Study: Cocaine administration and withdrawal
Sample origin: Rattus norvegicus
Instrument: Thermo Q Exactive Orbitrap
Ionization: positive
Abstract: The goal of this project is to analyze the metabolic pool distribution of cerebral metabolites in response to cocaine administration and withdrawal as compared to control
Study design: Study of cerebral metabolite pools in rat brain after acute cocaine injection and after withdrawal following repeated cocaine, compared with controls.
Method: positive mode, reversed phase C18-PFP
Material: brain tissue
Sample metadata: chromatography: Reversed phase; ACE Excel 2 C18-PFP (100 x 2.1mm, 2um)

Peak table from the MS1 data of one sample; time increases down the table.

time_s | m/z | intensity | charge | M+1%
285 | 535.8 | 2.8e4 | - | -
285 | 542.9 | 5.5e4 | - | -
285 | 656.7 | 5.4e4 | - | -
285 | 550.6 | 5.3e4 | - | -
285 | 549.6 | 4.0e4 | - | -
285 | 245.2 | 3.1e4 | - | -
286 | 995.9 | 7.1e4 | 1 | 8
286 | 665.9 | 4.4e4 | - | -
286 | 555.0 | 4.0e4 | 1 | 31
286 | 564.2 | 3.9e4 | - | -
286 | 547.5 | 3.5e4 | 1 | 36
286 | 544.4 | 3.4e4 | - | -
286 | 542.1 | 3.3e4 | - | -
286 | 379.1 | 5.8e4 | - | -
286 | 401.4 | 5.1e4 | - | -
286 | 554.1 | 5.0e4 | - | -
286 | 864.7 | 4.4e4 | - | -
286 | 395.4 | 3.5e4 | - | -
286 | 668.5 | 3.2e4 | 1 | 51
286 | 826.4 | 3.0e4 | - | -
286 | 402.5 | 2.8e4 | - | -
286 | 571.7 | 4.6e4 | 1 | 57
287 | 228.2 | 7.5e4 | 1 | 23
287 | 244.2 | 6.3e4 | - | -
287 | 999.0 | 5.2e4 | - | -
287 | 942.8 | 3.5e4 | - | -
287 | 86.5 | 3.2e4 | - | -
287 | 282.3 | 3.0e4 | - | -
288 | 95.0 | 8.0e4 | - | -
288 | 960.1 | 4.0e4 | - | -
288 | 338.3 | 2.6e4 | - | -
288 | 920.8 | 4.5e4 | - | -
289 | 94.2 | 3.3e4 | - | -
289 | 447.5 | 2.7e4 | 1 | 34
289 | 950.0 | 5.5e4 | - | -
289 | 927.3 | 4.2e4 | - | -
289 | 971.4 | 4.0e4 | - | -
289 | 179.3 | 2.9e4 | - | -
290 | 934.9 | 1.1e5 | - | -
290 | 908.2 | 9.5e4 | - | -
290 | 957.3 | 8.8e4 | - | -
290 | 870.7 | 8.4e4 | - | -
290 | 851.5 | 5.9e4 | - | -
290 | 910.8 | 5.3e4 | - | -
290 | 893.7 | 5.1e4 | - | -
290 | 818.5 | 4.2e4 | - | -
290 | 993.1 | 4.0e4 | - | -
290 | 978.9 | 1.2e5 | - | -
290 | 940.9 | 9.3e4 | 1 | 64
290 | 905.9 | 9.2e4 | - | -
290 | 881.6 | 9.1e4 | - | -
290 | 914.4 | 5.6e4 | - | -
290 | 862.0 | 4.9e4 | - | -
290 | 911.3 | 4.5e4 | 1 | 49
290 | 902.7 | 4.1e4 | - | -
290 | 954.1 | 4.1e4 | - | -
290 | 958.7 | 3.3e4 | - | -
291 | 936.8 | 1.2e5 | 1 | 54
291 | 952.4 | 1.1e5 | - | -
291 | 977.8 | 1.0e5 | - | -
291 | 962.0 | 9.5e4 | - | -
291 | 922.5 | 8.3e4 | - | -
291 | 926.1 | 8.3e4 | - | -
291 | 992.6 | 7.6e4 | - | -
291 | 932.9 | 6.5e4 | 1 | 72
291 | 982.6 | 6.4e4 | - | -
291 | 845.8 | 4.5e4 | - | -
291 | 999.7 | 4.0e4 | - | -
291 | 996.4 | 1.0e5 | - | -
291 | 935.9 | 9.3e4 | - | -
291 | 889.1 | 4.8e4 | - | -
291 | 856.6 | 4.7e4 | - | -
291 | 242.1 | 3.0e4 | - | -
292 | 878.4 | 7.0e4 | - | -
292 | 932.4 | 6.0e4 | - | -
292 | 917.3 | 5.1e4 | - | -
292 | 887.8 | 4.6e4 | - | -
292 | 219.1 | 3.7e4 | - | -
292 | 868.3 | 3.3e4 | - | -
292 | 826.9 | 8.7e4 | - | -
292 | 906.7 | 6.7e4 | - | -
292 | 205.1 | 4.4e4 | - | -
292 | 911.3 | 4.0e4 | - | -
292 | 901.7 | 3.8e4 | - | -
292 | 882.2 | 3.6e4 | - | -
293 | 200.2 | 6.1e4 | - | -
293 | 852.1 | 5.8e4 | - | -
293 | 206.2 | 5.3e4 | - | -
293 | 498.0 | 5.0e4 | 1 | 27
293 | 803.6 | 4.6e4 | - | -
293 | 879.1 | 4.0e4 | - | -
293 | 247.3 | 3.7e4 | - | -
293 | 882.8 | 3.6e4 | - | -
293 | 204.1 | 3.4e4 | - | -
293 | 955.3 | 3.0e4 | - | -
293 | 943.0 | 8.4e4 | - | -
293 | 497.7 | 4.1e4 | - | -
294 | 164.9 | 1.0e5 | - | -
294 | 972.6 | 4.8e4 | - | -
294 | 919.9 | 4.1e4 | - | -
294 | 874.6 | 3.7e4 | - | -
294 | 889.9 | 3.6e4 | - | -
295 | 966.4 | 4.1e4 | - | -
295 | 86.6 | 5.4e4 | - | -
295 | 352.0 | 5.2e4 | - | -
295 | 240.2 | 3.3e4 | - | -
295 | 872.9 | 3.2e4 | - | -
296 | 293.5 | 5.2e4 | - | -
296 | 183.1 | 4.2e4 | - | -
296 | 403.5 | 3.7e4 | - | -
296 | 308.1 | 3.0e4 | - | -
296 | 489.1 | 2.9e4 | 1 | 45
296 | 920.6 | 2.9e4 | - | -
296 | 327.0 | 2.8e4 | - | -
296 | 441.0 | 2.7e4 | - | -
296 | 253.1 | 1.3e5 | - | -
296 | 263.0 | 1.2e5 | - | -
296 | 405.5 | 1.0e5 | - | -
296 | 376.1 | 9.5e4 | - | -
296 | 376.9 | 8.9e4 | 1 | 34
296 | 265.0 | 7.9e4 | 1 | 29
296 | 404.4 | 7.8e4 | - | -
296 | 292.9 | 7.4e4 | - | -
296 | 406.6 | 5.8e4 | - | -
296 | 390.3 | 5.7e4 | - | -
296 | 365.0 | 4.4e4 | 1 | 35
296 | 296.6 | 4.3e4 | - | -
296 | 508.3 | 4.1e4 | - | -
296 | 391.0 | 4.0e4 | - | -
296 | 502.4 | 3.7e4 | - | -
296 | 545.4 | 3.4e4 | 1 | 55
296 | 409.3 | 3.4e4 | - | -
296 | 389.4 | 3.4e4 | - | -
296 | 273.1 | 3.1e4 | - | -
296 | 851.9 | 3.0e4 | - | -
296 | 388.4 | 3.0e4 | - | -
296 | 447.3 | 2.9e4 | - | -
296 | 382.9 | 2.8e4 | - | -
296 | 291.3 | 2.8e4 | - | -
296 | 576.3 | 2.8e4 | - | -
296 | 414.2 | 2.7e4 | - | -
296 | 408.3 | 6.3e4 | - | -
296 | 270.1 | 6.2e4 | - | -
296 | 410.3 | 5.6e4 | - | -
296 | 374.1 | 5.4e4 | - | -
296 | 407.3 | 4.4e4 | - | -
296 | 277.0 | 3.8e4 | - | -
296 | 292.3 | 3.6e4 | - | -
296 | 415.4 | 3.3e4 | - | -
296 | 278.4 | 3.3e4 | - | -
296 | 354.0 | 2.7e4 | - | -
297 | 470.2 | 3.4e4 | - | -
298 | 999.4 | 3.4e4 | - | -
298 | 511.2 | 2.9e4 | 1 | 39
298 | 505.5 | 5.8e4 | 1 | 48
298 | 231.2 | 4.0e4 | - | -
298 | 475.4 | 3.7e4 | 1 | 41
299 | 299.2 | 5.3e4 | - | -
299 | 500.2 | 4.1e4 | - | -
299 | 179.2 | 1.0e5 | - | -
299 | 227.2 | 3.4e4 | - | -
299 | 350.3 | 2.9e4 | - | -
300 | 451.2 | 8.3e4 | 1 | 27
300 | 498.2 | 7.8e4 | 1 | 35
300 | 467.5 | 7.0e4 | - | -
300 | 394.3 | 3.1e4 | - | -
300 | 250.1 | 4.5e4 | - | -
300 | 343.3 | 3.5e4 | - | -
301 | 164.3 | 4.4e4 | - | -
301 | 304.1 | 3.8e4 | - | -
301 | 326.5 | 1.0e5 | - | -
302 | 264.0 | 4.8e4 | - | -
302 | 232.0 | 4.6e4 | - | -
302 | 215.1 | 4.1e4 | - | -
302 | 269.2 | 4.1e4 | - | -
302 | 384.1 | 3.6e4 | - | -
302 | 383.4 | 3.2e4 | - | -
302 | 268.9 | 4.8e4 | - | -
303 | 258.0 | 1.3e5 | 1 | 27
303 | 241.1 | 5.9e4 | - | -
303 | 240.3 | 4.8e4 | - | -
303 | 294.0 | 4.3e4 | - | -
303 | 194.2 | 3.8e4 | - | -
303 | 351.4 | 2.9e4 | - | -
303 | 288.2 | 2.7e4 | - | -
303 | 283.1 | 2.7e4 | - | -
303 | 484.1 | 4.3e4 | 1 | 40
303 | 446.8 | 4.0e4 | 1 | 45
303 | 254.1 | 2.6e4 | - | -
304 | 271.1 | 7.3e4 | - | -
304 | 233.3 | 6.0e4 | - | -
304 | 248.1 | 4.5e4 | - | -
304 | 558.2 | 4.3e4 | 1 | 35
304 | 528.2 | 3.7e4 | 1 | 39
304 | 533.4 | 3.3e4 | - | -
304 | 446.2 | 2.7e4 | - | -
304 | 217.1 | 1.3e5 | - | -
304 | 239.2 | 6.1e4 | - | -
304 | 563.4 | 5.4e4 | 1 | 33
304 | 216.3 | 5.0e4 | - | -
